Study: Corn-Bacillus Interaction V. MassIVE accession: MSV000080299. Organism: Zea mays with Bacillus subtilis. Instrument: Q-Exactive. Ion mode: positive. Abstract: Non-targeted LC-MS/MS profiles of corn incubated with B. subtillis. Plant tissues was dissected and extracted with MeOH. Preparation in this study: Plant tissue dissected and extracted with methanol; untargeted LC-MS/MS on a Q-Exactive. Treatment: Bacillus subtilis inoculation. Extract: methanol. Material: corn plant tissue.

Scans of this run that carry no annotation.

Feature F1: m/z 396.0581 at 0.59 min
84.9605,"7.9"
98.9754,"17.5"
100.0225,"6.4"
110.9766,"8.6"
116.9859,"10.2"
128.9874,"11.3"
146.9976,"6.2"
147.0072,"8.2"
163.0414,"6.1"
170.9987,"5.9"
177.0098,"6.7"
185.0448,"8.7"
189.0097,"6.5"
203.0522,"6.7"
219.0178,"74.8"
224.0237,"9.7"
231.0511,"6.1"
233.0270,"17.1"
237.0282,"100.0"
238.0353,"6.5"
242.0367,"7.5"
255.0437,"6.5"
266.0337,"10.6"
278.0386,"6.5"
302.0387,"7.6"
350.0616,"7.7"
368.0642,"14.5"
370.0599,"6.0"

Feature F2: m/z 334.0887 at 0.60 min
84.9604,"19.5"
85.0288,"44.0"
98.9765,"15.1"
130.0878,"16.8"
138.0471,"19.6"
138.0569,"95.1"
150.0566,"17.2"
150.8494,"16.2"
155.0355,"17.6"
156.0676,"67.8"
158.9979,"14.4"
171.0668,"19.5"
202.0729,"100.0"

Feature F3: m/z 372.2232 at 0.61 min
89.0606,"6.8"
103.0754,"25.2"
117.0344,"3.5"
133.0870,"3.9"
135.0457,"6.9"
138.0565,"6.4"
145.0283,"9.6"
163.0391,"100.0"
164.0427,"8.7"
165.1123,"66.6"
166.0504,"12.7"
166.1181,"5.9"
372.2228,"15.4"

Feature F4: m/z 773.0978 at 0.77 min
152.0365,"28.8"
158.9759,"29.1"
167.9763,"30.4"
195.9691,"94.7"
197.9859,"14.7"
207.9724,"30.7"
210.9589,"23.0"
211.9654,"17.5"
216.9823,"32.1"
223.9678,"31.1"
225.9799,"61.9"
234.9904,"67.3"
235.9642,"48.9"
241.9785,"51.4"
251.9594,"42.9"
252.9660,"100.0"
253.9729,"57.2"
269.9741,"26.3"
277.9739,"60.6"
289.9794,"22.6"
295.9892,"27.6"
346.9972,"37.4"
374.9966,"27.5"
398.0255,"22.3"
413.0042,"72.5"
414.0155,"35.2"
447.9880,"17.4"
466.0030,"32.8"

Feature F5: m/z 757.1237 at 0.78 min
84.9605,"11.4"
198.0081,"18.1"
226.0024,"32.1"
234.9939,"10.5"
238.0020,"25.0"
240.0176,"35.6"
244.0138,"21.9"
247.9908,"22.3"
253.9973,"13.9"
256.0129,"54.5"
258.0290,"25.4"
262.0023,"15.1"
265.9969,"52.0"
268.0132,"28.8"
274.0271,"13.0"
280.0123,"100.0"
296.0083,"14.3"
298.0226,"59.3"
322.0235,"18.6"
338.0191,"14.3"
359.0200,"16.3"
382.0515,"10.2"
399.0129,"16.6"
401.0294,"26.5"
417.0318,"13.3"
457.0183,"47.2"
475.0290,"22.6"
577.0609,"14.4"

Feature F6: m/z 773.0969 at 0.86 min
152.0365,"22.1"
158.9740,"45.2"
167.9742,"40.0"
195.9690,"98.6"
207.9695,"27.5"
210.9567,"26.6"
216.9798,"33.5"
223.9645,"33.1"
225.9798,"83.0"
234.9902,"100.0"
235.9644,"53.2"
241.9755,"63.6"
251.9596,"41.5"
252.9665,"95.2"
253.9729,"51.6"
265.9744,"27.5"
269.9690,"35.9"
277.9745,"74.1"
289.9786,"24.5"
295.9841,"42.4"
319.9913,"24.0"
346.9967,"33.7"
368.0133,"23.1"
374.9914,"38.7"
413.0042,"80.5"
414.0073,"43.9"
430.9815,"28.9"
465.9957,"35.6"

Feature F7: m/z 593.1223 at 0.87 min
185.0421,"68.3"
186.0486,"5.7"
203.0526,"19.5"
231.0477,"42.6"
382.0747,"100.0"
383.0786,"19.0"

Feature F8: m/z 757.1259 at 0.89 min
84.9599,"13.0"
198.0082,"12.1"
210.0107,"9.4"
226.0026,"37.2"
238.0058,"19.1"
240.0181,"32.9"
244.0168,"22.7"
247.9866,"18.6"
256.0126,"41.5"
258.0292,"20.2"
262.0069,"17.6"
263.9856,"10.1"
265.9967,"53.1"
268.0131,"24.0"
274.0269,"10.4"
280.0125,"100.0"
281.0208,"10.8"
296.0126,"11.5"
298.0233,"52.7"
322.0230,"21.1"
338.0192,"14.1"
359.0254,"17.7"
399.0209,"11.0"
401.0278,"18.9"
417.0323,"15.7"
457.0188,"40.7"
475.0308,"20.4"
577.0579,"15.2"

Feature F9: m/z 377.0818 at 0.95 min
85.0286,"5.0"
96.0445,"3.2"
98.9753,"3.6"
124.0395,"8.9"
140.0342,"4.3"
147.0441,"7.2"
152.0344,"34.3"
153.0375,"3.1"
158.9966,"7.2"
163.0391,"18.1"
173.0123,"6.6"
177.0073,"3.7"
180.0293,"100.0"
181.0328,"10.6"
185.0214,"5.9"
197.0418,"3.3"
198.0398,"28.0"
199.0428,"3.3"
215.0530,"13.6"
219.0182,"4.9"
233.0272,"5.9"
237.0281,"3.8"
291.0746,"11.7"
309.0850,"15.3"
310.0880,"3.0"
333.0849,"3.3"
351.0959,"3.1"
377.0847,"24.3"

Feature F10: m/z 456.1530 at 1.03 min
111.0440,"9.6"
147.0460,"4.8"
153.0563,"5.6"
157.0496,"12.1"
163.0390,"18.8"
171.0652,"49.0"
172.0707,"4.5"
294.0627,"5.0"
294.0943,"100.0"
295.0974,"16.9"
456.1481,"27.0"

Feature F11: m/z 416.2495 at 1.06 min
85.0295,"5.5"
89.0607,"4.9"
103.0765,"17.5"
117.0584,"17.8"
117.0996,"4.7"
145.0304,"6.9"
163.0388,"89.0"
185.0256,"4.7"
209.1382,"100.0"
215.0556,"6.3"
256.1185,"7.4"
266.9789,"5.2"
284.9906,"9.6"
298.6733,"4.9"
356.0295,"5.2"
377.0910,"20.3"
416.2557,"20.1"

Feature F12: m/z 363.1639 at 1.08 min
75.9360,"1.0"
85.0293,"2.5"
116.9872,"1.1"
128.1083,"5.8"
149.0255,"6.1"
163.0405,"1.5"
164.0441,"1.3"
166.0524,"5.5"
201.0965,"1.2"
201.1132,"5.8"
203.0558,"6.9"
203.1416,"2.3"
219.0192,"2.1"
232.9303,"3.6"
237.0307,"1.8"
245.1528,"2.3"
279.0798,"1.9"
319.1072,"2.1"
363.1626,"100.0"

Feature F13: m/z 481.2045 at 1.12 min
140.0699,"10.1"
259.1231,"9.4"
277.1291,"63.3"
278.1370,"12.5"
302.1237,"31.2"
303.1296,"9.6"
319.1508,"100.0"
320.1541,"15.9"
481.2049,"27.7"

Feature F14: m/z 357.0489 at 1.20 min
90.9775,"3.2"
98.9765,"13.2"
110.9764,"3.2"
116.9871,"8.9"
119.0501,"3.4"
128.9867,"3.3"
146.9975,"3.8"
147.0441,"52.0"
148.0485,"8.1"
161.0138,"3.1"
163.0403,"4.8"
164.0441,"3.8"
201.0094,"8.6"
219.0176,"97.6"
220.0233,"3.6"
232.9954,"8.7"
237.0281,"100.0"
238.0338,"4.4"
263.0253,"7.6"
268.9949,"5.0"
311.0493,"21.0"
329.0540,"73.7"
330.0634,"14.2"
347.8559,"3.5"

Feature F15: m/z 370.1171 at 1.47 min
85.0286,"17.2"
115.0767,"14.4"
117.0921,"3.2"
124.0884,"10.3"
127.0400,"3.2"
139.0639,"5.4"
140.0719,"14.7"
147.0453,"5.4"
157.0144,"6.5"
162.0551,"100.0"
163.0390,"18.1"
163.0600,"9.4"
175.0259,"3.6"
190.0496,"30.9"
191.1304,"18.9"
196.0625,"3.8"
200.0941,"9.2"
208.0606,"42.2"
234.0427,"3.9"
352.0690,"16.4"

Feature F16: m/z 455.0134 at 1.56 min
80.9841,"3.1"
135.0450,"4.7"
145.0298,"4.6"
158.9982,"3.7"
163.0391,"60.4"
177.0090,"5.0"
184.9779,"4.7"
211.0306,"4.1"
218.9996,"6.1"
222.7700,"3.2"
237.0069,"100.0"
238.0123,"10.2"
255.0173,"87.7"
256.0230,"10.7"
273.0279,"62.8"
274.0338,"9.5"
321.0340,"13.9"
339.0421,"6.3"

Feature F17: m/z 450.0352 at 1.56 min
163.0411,"13.0"
184.9783,"24.5"
202.9862,"30.6"
211.0305,"4.3"
218.9996,"7.6"
237.0109,"30.2"
255.0174,"100.0"
256.0250,"13.6"
273.0281,"79.1"
274.0355,"11.9"
321.0345,"11.1"
339.0439,"8.7"
365.0228,"4.5"

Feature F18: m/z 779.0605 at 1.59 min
112.9918,"3.4"
131.0025,"4.9"
135.0457,"10.1"
145.0305,"11.0"
150.9932,"10.2"
158.9988,"9.6"
163.0391,"100.0"
164.0444,"10.6"
177.0095,"12.5"
190.9883,"3.8"
218.9978,"16.7"
220.9997,"5.1"
237.0070,"99.5"
238.0147,"11.3"
239.0110,"3.4"
255.0175,"39.2"
264.9907,"12.6"
273.0284,"16.1"
275.0268,"11.7"
277.0051,"4.8"
282.9995,"3.9"
293.0366,"3.8"
295.0139,"3.5"
321.0291,"3.5"
409.0163,"12.6"
436.9965,"11.3"
454.9975,"39.5"
456.0069,"8.6"

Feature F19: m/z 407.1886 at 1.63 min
77.0151,"0.6"
85.0295,"0.6"
133.0532,"1.2"
135.0452,"1.3"
145.0293,"0.9"
163.0392,"14.2"
166.0332,"0.7"
191.0300,"2.9"
222.1416,"0.7"
224.0421,"0.9"
237.0089,"1.6"
239.1271,"0.6"
245.1361,"9.1"
246.1422,"1.5"
255.0206,"0.9"
259.1139,"3.5"
283.0484,"0.8"
346.8527,"0.8"
348.0662,"1.0"
350.0845,"0.7"
407.1885,"100.0"

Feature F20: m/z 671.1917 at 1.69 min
120.0444,"12.0"
148.0393,"100.0"
149.0429,"10.1"
164.0343,"36.9"
165.0378,"3.5"
166.0500,"46.1"
167.0534,"4.3"
182.0449,"10.3"

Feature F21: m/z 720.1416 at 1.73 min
147.0442,"11.2"
169.0261,"6.9"
185.0423,"10.0"
186.0162,"3.2"
203.0524,"3.5"
231.0113,"19.3"
231.0510,"4.0"
366.0799,"100.0"
367.0833,"16.8"
377.0471,"5.6"

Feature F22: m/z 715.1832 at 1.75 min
119.0492,"3.7"
147.0441,"71.2"
148.0476,"7.1"
164.0343,"100.0"
165.0379,"7.1"
182.0449,"52.7"
183.0482,"4.6"

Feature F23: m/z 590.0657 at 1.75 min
84.9607,"9.3"
147.0461,"13.6"
185.0448,"11.6"
194.0152,"8.7"
210.0078,"15.3"
219.0218,"14.0"
222.0110,"22.3"
224.0234,"18.2"
237.0317,"14.5"
239.9964,"5.9"
240.0181,"100.0"
241.0244,"9.6"
242.0371,"13.6"
252.0222,"12.8"
258.0325,"21.2"
264.0186,"24.2"
280.0123,"34.0"
282.0290,"20.0"
298.0234,"46.1"
307.0784,"24.5"
322.0231,"61.5"
323.0327,"9.8"
340.0341,"32.6"
391.9930,"21.3"
409.0298,"15.1"
410.0100,"9.7"
428.0201,"9.7"
572.0554,"18.1"

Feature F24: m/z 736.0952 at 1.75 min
84.9606,"6.0"
147.0441,"45.1"
210.0078,"10.8"
222.0078,"11.6"
224.0238,"12.0"
237.0316,"3.5"
240.0182,"50.5"
242.0359,"5.7"
252.0207,"3.2"
258.0289,"12.4"
264.0185,"10.8"
280.0122,"21.4"
282.0326,"8.5"
298.0226,"23.4"
322.0231,"42.2"
340.0340,"23.0"
366.0382,"3.1"
366.0794,"24.8"
367.0891,"7.2"
384.0453,"9.1"
391.9937,"15.0"
395.1294,"12.7"
413.1277,"9.5"
572.0563,"20.7"
573.0655,"5.2"
575.0905,"4.3"
575.1740,"100.0"
576.1772,"12.0"

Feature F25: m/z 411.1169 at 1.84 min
150.0572,"3.0"
185.0449,"8.9"
203.0527,"52.3"
231.1033,"14.1"
249.0862,"5.3"
249.1099,"100.0"
250.1131,"13.8"
251.0914,"3.4"
301.1448,"3.2"

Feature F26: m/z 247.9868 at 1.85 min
84.9599,"68.4"
98.9762,"5.2"
100.1133,"12.6"
102.9716,"13.1"
105.0342,"3.6"
120.9817,"4.3"
124.0871,"48.2"
125.0916,"3.6"
127.0401,"4.1"
136.1122,"100.0"
158.9982,"3.7"
160.0372,"20.8"
179.0471,"4.5"
180.1047,"18.3"
194.0468,"8.3"
226.9563,"4.9"

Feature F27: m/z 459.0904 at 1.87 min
85.0873,"5.3"
86.0972,"12.9"
147.0459,"27.8"
163.0407,"7.9"
176.9964,"17.3"
202.0262,"12.6"
202.1095,"9.3"
206.1353,"5.5"
217.0145,"6.2"
242.9980,"7.9"
245.1197,"8.9"
261.0046,"61.9"
290.0430,"7.5"
299.0196,"88.0"
317.0366,"32.6"
361.0263,"6.7"
402.0244,"6.3"
428.0771,"7.9"
429.0863,"8.8"
459.0900,"100.0"

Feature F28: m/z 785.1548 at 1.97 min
84.9599,"13.2"
176.0319,"28.7"
185.0421,"100.0"
186.0484,"8.4"
224.0238,"8.7"
228.0215,"7.8"
240.0181,"26.4"
252.0177,"11.7"
254.0336,"31.3"
258.0288,"20.1"
259.0432,"9.5"
262.0016,"17.0"
268.0132,"10.1"
270.0281,"25.5"
272.0441,"25.4"
277.9968,"10.0"
280.0128,"26.6"
282.0280,"20.0"
288.0389,"8.1"
294.0281,"45.9"
312.0383,"29.7"
369.0392,"8.3"
387.0510,"14.0"
412.0868,"23.5"
429.0606,"19.7"
485.0502,"26.8"
486.0537,"8.2"
503.0622,"10.5"

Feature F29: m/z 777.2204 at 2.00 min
95.0491,"3.1"
110.0600,"4.5"
123.0441,"4.4"
137.0471,"5.0"
138.0552,"4.4"
153.0545,"5.4"
166.0499,"90.3"
167.0534,"7.7"
181.0369,"12.3"
194.0448,"100.0"
195.0483,"11.2"
196.0605,"58.2"
197.0637,"6.4"
212.0553,"34.8"
213.0588,"4.3"
224.0554,"94.3"
225.0592,"11.7"
242.0658,"20.2"

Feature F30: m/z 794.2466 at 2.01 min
137.0472,"3.3"
153.0545,"4.6"
166.0500,"16.7"
181.0369,"10.4"
194.0449,"18.9"
196.0605,"61.4"
197.0639,"6.6"
212.0554,"11.4"
224.0555,"100.0"
225.0593,"12.3"
242.0659,"48.9"
243.0691,"6.3"

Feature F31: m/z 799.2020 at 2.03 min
166.0498,"4.3"
169.0472,"3.2"
185.0422,"82.0"
186.0457,"5.9"
191.0554,"14.5"
203.0526,"17.4"
209.9849,"6.1"
218.0426,"3.5"
231.0476,"49.7"
232.0508,"4.1"
239.9953,"3.3"
246.0369,"3.2"
266.9819,"5.6"
291.9901,"3.8"
396.0904,"13.6"
426.1009,"100.0"
427.0210,"3.4"
427.1041,"21.9"

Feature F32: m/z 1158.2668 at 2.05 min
84.9606,"21.5"
166.0512,"10.7"
194.0468,"17.3"
226.0425,"21.3"
228.0202,"12.1"
240.0178,"57.8"
252.0209,"22.9"
254.0330,"61.0"
258.0288,"49.4"
262.0075,"30.1"
270.0281,"57.3"
272.0442,"45.1"
278.0009,"27.3"
280.0128,"67.7"
282.0293,"46.5"
288.0436,"20.0"
292.0163,"11.0"
294.0279,"100.0"
310.0255,"12.6"
312.0388,"76.4"
387.0578,"30.2"
405.0681,"11.8"
417.0645,"10.5"
429.0620,"55.6"
485.0517,"69.2"
486.0602,"18.6"
503.0699,"26.9"
605.0920,"50.9"

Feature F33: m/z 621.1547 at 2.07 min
97.0291,"5.5"
107.0493,"28.7"
127.0404,"8.1"
140.0697,"6.3"
149.0616,"6.8"
150.0551,"33.2"
184.1700,"14.3"
185.0423,"100.0"
186.0474,"4.2"
203.0558,"19.6"
216.0295,"5.3"
231.0270,"4.4"
231.0476,"61.5"
232.0546,"5.6"
266.9870,"8.7"
293.1067,"6.3"
311.1165,"5.2"
379.0944,"5.7"
396.0904,"65.5"
397.0955,"14.0"

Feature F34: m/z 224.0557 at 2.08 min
95.0504,"10.8"
103.0769,"6.4"
110.0379,"16.7"
110.0617,"36.8"
113.9654,"6.9"
122.0620,"9.5"
123.0459,"22.8"
125.0491,"10.6"
125.0616,"19.5"
136.0414,"15.8"
137.0492,"53.8"
138.0571,"65.5"
150.0572,"6.8"
153.0443,"14.5"
153.0570,"15.1"
155.9773,"7.6"
164.0369,"17.0"
165.0444,"12.1"
165.0572,"6.9"
166.0164,"28.7"
166.0528,"73.4"
178.0505,"6.5"
179.0608,"68.9"
180.0324,"17.2"
180.0648,"8.1"
181.0398,"23.5"
196.0640,"100.0"
197.0675,"11.8"

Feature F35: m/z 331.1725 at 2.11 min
84.9598,"32.2"
102.9703,"4.1"
120.9822,"1.9"
179.9997,"2.0"
182.0154,"2.0"
185.0449,"2.2"
194.0129,"5.6"
198.0075,"6.4"
208.9996,"17.1"
212.0232,"4.3"
224.0230,"14.0"
227.0102,"12.1"
236.0036,"4.9"
240.0181,"6.7"
242.0341,"4.7"
248.0032,"3.1"
250.0022,"28.5"
251.0061,"3.3"
258.0287,"4.7"
263.9988,"3.1"
268.0127,"61.3"
269.0156,"5.8"
286.0233,"19.4"
287.0279,"2.6"
304.0331,"3.2"
309.0443,"2.0"
331.1722,"100.0"

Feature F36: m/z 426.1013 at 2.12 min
84.9606,"21.0"
85.0290,"4.8"
97.0287,"4.6"
115.0768,"10.7"
125.0973,"5.9"
130.0875,"6.2"
136.0405,"9.6"
166.0521,"11.7"
184.0737,"30.4"
185.0422,"100.0"
186.0475,"4.8"
191.0558,"24.7"
196.0458,"19.6"
203.0533,"22.4"
224.0250,"5.7"
226.0596,"5.1"
228.0205,"5.6"
231.0475,"35.9"
240.0182,"24.5"
242.0533,"20.8"
251.0124,"6.2"
252.0392,"20.5"
258.0322,"16.8"
262.0237,"15.1"
265.1086,"14.7"
269.0240,"10.7"
280.0343,"16.2"
381.1293,"4.7"

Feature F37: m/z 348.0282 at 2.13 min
90.9477,"5.2"
95.0491,"7.8"
113.9637,"5.3"
128.9632,"5.0"
151.9795,"19.2"
164.0345,"7.0"
169.9897,"7.1"
181.9899,"42.1"
200.0009,"7.1"
209.9849,"100.0"
210.9878,"10.2"
212.0011,"17.4"
212.9852,"11.0"
221.9851,"21.6"
225.9800,"8.9"
230.9950,"6.4"
237.9796,"25.7"
239.9959,"41.7"
240.9983,"4.9"
243.9734,"7.5"
255.9901,"45.7"
256.9927,"6.4"
265.9743,"35.7"
268.0126,"5.3"
283.9849,"8.4"
285.9853,"7.5"
307.0005,"22.4"
325.0114,"14.1"

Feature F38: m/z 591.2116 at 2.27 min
85.0285,"12.1"
129.0556,"2.4"
175.0367,"11.0"
185.0433,"3.2"
219.0663,"8.6"
232.0706,"47.4"
233.0792,"6.9"
267.0943,"3.2"
267.1200,"73.2"
268.1277,"12.6"
269.0474,"2.7"
299.0545,"15.1"
323.0577,"4.3"
327.0555,"6.4"
351.1055,"28.9"
352.1150,"6.7"
363.1111,"2.5"
365.1212,"22.8"
366.1306,"5.4"
395.0821,"2.3"
413.0919,"4.7"
429.0956,"2.5"
429.1744,"42.1"
430.1772,"11.7"
431.1906,"4.8"
591.2077,"100.0"

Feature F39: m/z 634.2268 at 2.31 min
85.0290,"3.7"
93.0341,"5.4"
93.0706,"3.1"
106.0419,"3.9"
121.0662,"10.7"
144.0672,"13.2"
149.0598,"28.2"
153.0928,"10.3"
160.0773,"3.9"
177.0553,"28.2"
181.0857,"24.3"
198.0542,"8.1"
209.0809,"88.7"
210.0869,"13.1"
216.0668,"19.4"
246.0538,"15.8"
299.0591,"12.0"
329.0675,"9.1"
372.0716,"21.3"
426.0893,"11.0"
473.1419,"100.0"
474.1461,"20.9"

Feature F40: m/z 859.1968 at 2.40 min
84.9605,"32.7"
98.9752,"22.4"
116.9871,"14.1"
128.9874,"18.3"
144.9827,"13.4"
158.9988,"14.5"
161.0142,"12.5"
162.9933,"15.6"
170.9986,"12.6"
177.0094,"14.3"
184.0068,"17.7"
186.9934,"13.6"
201.0099,"20.7"
205.0049,"13.6"
219.0179,"100.0"
237.0280,"82.5"
247.0125,"70.5"
251.0135,"13.2"
265.0229,"68.1"
268.0125,"22.1"
286.0266,"13.5"
293.0228,"13.0"
294.0276,"23.3"
304.0128,"27.0"
312.0439,"18.6"
395.0611,"12.7"
441.0573,"52.5"
472.0827,"12.5"

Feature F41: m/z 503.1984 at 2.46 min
85.0291,"4.6"
137.0597,"100.0"
138.0634,"10.0"
140.0697,"4.3"
161.0600,"17.0"
175.0753,"29.1"
176.0805,"5.0"
187.0752,"11.0"
199.0774,"5.9"
219.0835,"5.9"
247.0793,"4.9"
251.1064,"19.7"
279.1017,"16.2"
280.1096,"6.5"
291.1013,"9.0"
292.1112,"5.6"
311.1269,"34.1"
312.1353,"5.4"
323.1271,"12.5"
342.2299,"3.5"
377.0249,"6.6"
429.2095,"8.5"
431.1876,"10.0"
447.3517,"3.2"
485.1967,"8.0"

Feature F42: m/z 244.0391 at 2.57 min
86.0974,"3.5"
166.0502,"6.7"
179.9969,"21.8"
191.1083,"3.3"
197.0146,"3.4"
198.0073,"100.0"
199.0105,"8.1"
216.0181,"14.8"
221.0271,"4.1"
226.1472,"3.7"
227.1312,"3.7"

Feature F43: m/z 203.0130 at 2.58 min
84.9605,"3.0"
118.0229,"5.3"
127.0284,"13.6"
132.0219,"3.4"
139.9820,"6.0"
141.0258,"47.1"
147.1169,"3.5"
150.0312,"100.0"
159.0363,"7.8"
198.0070,"5.7"

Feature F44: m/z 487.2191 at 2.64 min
86.0066,"1.8"
138.0923,"3.1"
143.0274,"10.5"
145.0627,"9.4"
171.0246,"3.0"
180.1019,"39.8"
181.1075,"5.0"
189.0328,"46.9"
190.0362,"5.5"
325.1641,"1.9"
361.0267,"1.5"
455.1644,"1.5"
469.2040,"9.9"
470.2170,"3.3"
487.2147,"100.0"

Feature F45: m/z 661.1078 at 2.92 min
89.0599,"5.2"
96.0277,"4.8"
140.0698,"16.2"
177.0570,"20.1"
269.1765,"9.2"
369.0302,"7.5"
375.0440,"8.8"
385.0219,"51.8"
386.0351,"17.6"
387.0446,"25.5"
389.0190,"41.4"
395.0148,"27.2"
396.0192,"5.1"
403.0332,"100.0"
404.0445,"23.8"
407.0331,"6.6"
413.0174,"68.4"
414.0229,"13.1"
415.0339,"9.4"
421.0486,"9.1"
431.0276,"74.3"
432.0349,"12.6"
469.0525,"27.4"
470.0592,"5.0"
471.0639,"9.3"
487.0540,"58.4"
488.0644,"20.0"
519.4080,"5.4"

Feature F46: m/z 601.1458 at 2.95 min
84.0450,"2.3"
85.0291,"3.9"
140.0701,"12.7"
150.0563,"2.7"
181.0291,"2.1"
268.3302,"2.2"
293.0450,"3.3"
305.0466,"10.0"
317.0416,"15.0"
318.0531,"2.1"
333.0377,"14.5"
334.0443,"2.4"
335.0575,"11.1"
347.0578,"2.3"
348.1800,"16.7"
363.0524,"6.4"
365.0626,"14.7"
366.0729,"6.7"
393.0655,"2.3"
419.0739,"25.0"
420.0817,"3.6"
437.0836,"60.6"
438.0864,"15.2"
455.1022,"10.9"
472.1804,"2.5"
583.1543,"17.0"
584.1575,"6.9"
601.1486,"100.0"

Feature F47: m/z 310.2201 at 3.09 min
81.0707,"1.5"
96.0453,"1.4"
148.0775,"2.7"
149.1092,"1.2"
152.0946,"2.0"
162.0911,"2.7"
176.1091,"1.6"
190.1256,"1.4"
208.1365,"2.2"
232.1694,"6.8"
233.1766,"3.3"
240.1596,"1.8"
242.1532,"1.8"
249.2000,"1.6"
259.1799,"4.9"
260.1683,"10.9"
261.1717,"5.3"
266.2162,"1.4"
274.1846,"1.3"
277.1905,"33.3"
278.1940,"15.0"
279.1986,"2.1"
281.2212,"2.8"
282.2294,"1.2"
291.2055,"1.9"
293.2266,"1.2"
294.2097,"1.6"
310.2196,"100.0"

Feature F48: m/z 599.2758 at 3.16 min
121.0661,"3.0"
145.0625,"9.4"
149.0606,"4.6"
153.0197,"2.7"
177.0545,"12.7"
181.0881,"6.7"
182.0963,"3.3"
184.0751,"2.5"
191.0729,"3.3"
192.0792,"6.5"
209.0811,"24.4"
210.0909,"11.2"
241.0527,"2.1"
241.1575,"3.3"
279.1208,"2.8"
280.1031,"2.1"
292.1936,"3.0"
309.2175,"2.9"
326.1786,"26.4"
327.1859,"3.1"
329.0650,"21.2"
330.0721,"2.5"
337.1260,"2.6"
347.2387,"2.5"
421.2430,"2.2"
470.2335,"12.9"
471.2416,"2.2"
599.2744,"100.0"

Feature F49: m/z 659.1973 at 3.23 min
140.0696,"4.0"
315.0546,"7.0"
329.0657,"16.9"
330.0737,"5.0"
331.0809,"100.0"
332.0844,"23.9"
497.1432,"12.0"

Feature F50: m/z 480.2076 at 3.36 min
93.0704,"3.9"
95.0494,"3.5"
109.1022,"6.6"
121.0646,"10.1"
131.0861,"3.1"
133.0660,"5.4"
135.0814,"3.3"
147.0822,"4.6"
173.1195,"4.5"
185.1327,"7.6"
203.1431,"9.2"
213.1280,"8.8"
231.1378,"19.3"
249.1250,"4.8"
249.1483,"100.0"
250.1513,"20.1"
277.1477,"6.1"
301.1219,"4.8"
427.1589,"10.1"
447.3557,"4.6"

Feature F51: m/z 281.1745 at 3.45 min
79.0545,"99.3"
81.0700,"67.0"
83.0500,"26.1"
83.0863,"20.3"
84.9606,"20.3"
91.0542,"64.3"
93.0699,"100.0"
95.0491,"36.9"
95.0856,"57.3"
97.1020,"20.9"
105.0699,"66.6"
107.0864,"26.5"
109.0654,"15.8"
109.1016,"12.7"
119.0869,"32.5"
121.0652,"16.5"
123.0817,"21.5"
129.0714,"32.1"
133.1026,"30.1"
143.0867,"12.4"
147.1166,"69.4"
161.1346,"24.0"
171.1167,"49.0"
189.1299,"27.6"
207.1409,"25.2"
216.9520,"16.9"
234.9649,"25.3"
249.1138,"34.9"
